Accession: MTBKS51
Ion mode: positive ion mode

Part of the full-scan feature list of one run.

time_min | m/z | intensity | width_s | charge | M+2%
0.96 | 499.956 | 8.7e1 | 3 | - | -
0.96 | 573.073 | 7.0e1 | 3 | - | -
0.96 | 275.995 | 3.8e1 | 6 | - | -
0.97 | 482.100 | 1.0e2 | 6 | - | -
0.99 | 130.090 | 5.2e1 | 5 | - | -
0.99 | 174.896 | 3.4e1 | 4 | - | -
1.05 | 277.035 | 5.7e1 | 6 | - | -
1.09 | 128.955 | 4.2e1 | 9 | - | -
1.17 | 263.023 | 8.5e1 | 7 | - | -
1.18 | 271.985 | 5.3e1 | 10 | - | -
1.18 | 405.982 | 7.1e1 | 5 | - | -
1.18 | 129.024 | 5.6e1 | 5 | - | -
1.18 | 504.963 | 3.7e1 | 5 | - | -
1.19 | 406.997 | 1.0e2 | 6 | - | -
1.19 | 229.957 | 8.9e1 | 5 | - | -
1.19 | 405.990 | 7.9e1 | 5 | - | -
1.19 | 377.034 | 7.0e1 | 5 | - | -
1.19 | 328.938 | 4.4e1 | 5 | - | -
1.20 | 256.087 | 8.5e1 | 4 | - | -
1.20 | 124.042 | 7.2e1 | 4 | 1 | -
1.21 | 129.021 | 5.2e1 | 11 | - | -
1.26 | 182.036 | 1.0e2 | 2 | - | -
1.26 | 477.960 | 5.9e1 | 2 | - | -
1.26 | 118.945 | 3.4e1 | 7 | - | -
1.27 | 344.090 | 6.7e1 | 4 | - | -
1.27 | 397.002 | 5.0e1 | 3 | - | -
1.30 | 277.036 | 6.8e1 | 5 | - | -
1.31 | 158.967 | 5.9e1 | 29 | - | -
1.32 | 130.969 | 3.7e1 | 10 | - | -
1.33 | 113.967 | 7.6e1 | 31 | - | -
1.33 | 128.955 | 4.6e1 | 12 | - | -
1.36 | 397.998 | 5.4e1 | 5 | - | -
1.38 | 413.965 | 7.7e1 | 5 | - | -
1.38 | 287.974 | 6.9e1 | 5 | - | -
1.38 | 415.960 | 4.8e1 | 6 | - | -
1.38 | 320.044 | 4.4e1 | 6 | - | -
1.38 | 335.012 | 4.1e1 | 5 | - | -
1.39 | 1052.064 | 4.1e1 | 6 | - | -
1.39 | 248.956 | 3.5e1 | 14 | - | -
1.40 | 663.081 | 5.6e1 | 5 | - | -
1.40 | 397.991 | 3.9e1 | 8 | - | -
1.40 | 413.960 | 8.8e1 | 3 | - | -
1.40 | 663.072 | 4.6e1 | 7 | - | -
1.40 | 454.986 | 4.4e1 | 7 | - | -
1.41 | 150.062 | 1.2e2 | 6 | 1 | -
1.42 | 133.036 | 7.1e1 | 6 | - | -
1.42 | 639.113 | 5.0e1 | 3 | - | -
1.43 | 233.065 | 1.2e2 | 8 | - | -
1.43 | 1080.069 | 8.6e1 | 8 | 1 | 48
1.43 | 251.074 | 6.5e1 | 8 | - | -
1.43 | 721.042 | 6.0e1 | 7 | - | -
1.44 | 1079.062 | 6.2e1 | 6 | - | -
1.45 | 162.026 | 1.0e2 | 7 | - | -
1.45 | 340.083 | 9.4e1 | 10 | - | -
1.45 | 308.524 | 8.7e1 | 4 | - | -
1.45 | 667.118 | 6.5e1 | 4 | 1 | -
1.45 | 1023.146 | 5.8e1 | 7 | 1 | -
1.45 | 308.601 | 5.0e1 | 4 | - | -
1.45 | 291.075 | 4.0e1 | 5 | - | -
1.46 | 664.109 | 9.0e1 | 7 | - | -
1.48 | 482.108 | 1.2e2 | 7 | - | -
1.50 | 1023.129 | 5.0e1 | 9 | - | -
1.51 | 413.958 | 8.6e1 | 7 | - | -
1.51 | 415.961 | 4.8e1 | 4 | - | -
1.53 | 454.983 | 4.4e1 | 7 | - | -
1.53 | 336.010 | 3.7e1 | 5 | - | -
1.55 | 397.999 | 6.6e1 | 6 | - | -
1.55 | 695.037 | 5.3e1 | 5 | - | -
1.56 | 304.048 | 9.6e1 | 18 | - | -
1.56 | 454.992 | 4.5e1 | 6 | - | -
1.56 | 412.960 | 4.4e1 | 22 | - | -
1.56 | 677.066 | 8.8e1 | 3 | - | -
1.56 | 1102.048 | 3.8e1 | 7 | - | -
1.58 | 1052.061 | 1.4e2 | 7 | 1 | -
1.58 | 692.025 | 7.4e1 | 9 | - | -
1.59 | 287.974 | 1.4e2 | 9 | - | -
1.59 | 663.074 | 1.1e2 | 9 | - | -
1.60 | 677.076 | 9.6e1 | 4 | - | -
1.60 | 719.075 | 6.4e1 | 7 | 1 | 27
1.60 | 335.006 | 5.3e1 | 16 | - | -
1.60 | 567.048 | 4.4e1 | 6 | - | -
1.60 | 888.996 | 3.5e1 | 5 | - | -
1.61 | 576.011 | 1.1e2 | 6 | 1 | 29
1.61 | 1054.070 | 6.1e1 | 4 | - | -
1.61 | 1102.064 | 4.6e1 | 5 | - | -
1.61 | 1022.085 | 3.8e1 | 5 | - | -
1.61 | 450.025 | 3.7e1 | 6 | - | -
1.62 | 693.036 | 1.4e2 | 10 | 1 | 40
1.62 | 413.963 | 9.7e1 | 8 | - | -
1.62 | 1054.057 | 6.6e1 | 8 | - | -
1.62 | 397.995 | 6.3e1 | 8 | - | -
1.62 | 320.042 | 4.3e1 | 8 | - | -
1.62 | 661.094 | 4.2e1 | 6 | - | -
1.62 | 319.052 | 3.6e1 | 3 | - | -
1.64 | 302.071 | 4.8e1 | 10 | - | -
1.64 | 315.999 | 4.1e1 | 7 | - | -
1.66 | 130.053 | 8.8e1 | 8 | 1 | -
1.66 | 415.968 | 5.4e1 | 12 | - | -
1.67 | 211.968 | 9.5e1 | 5 | - | -
1.68 | 326.972 | 8.3e1 | 4 | - | -
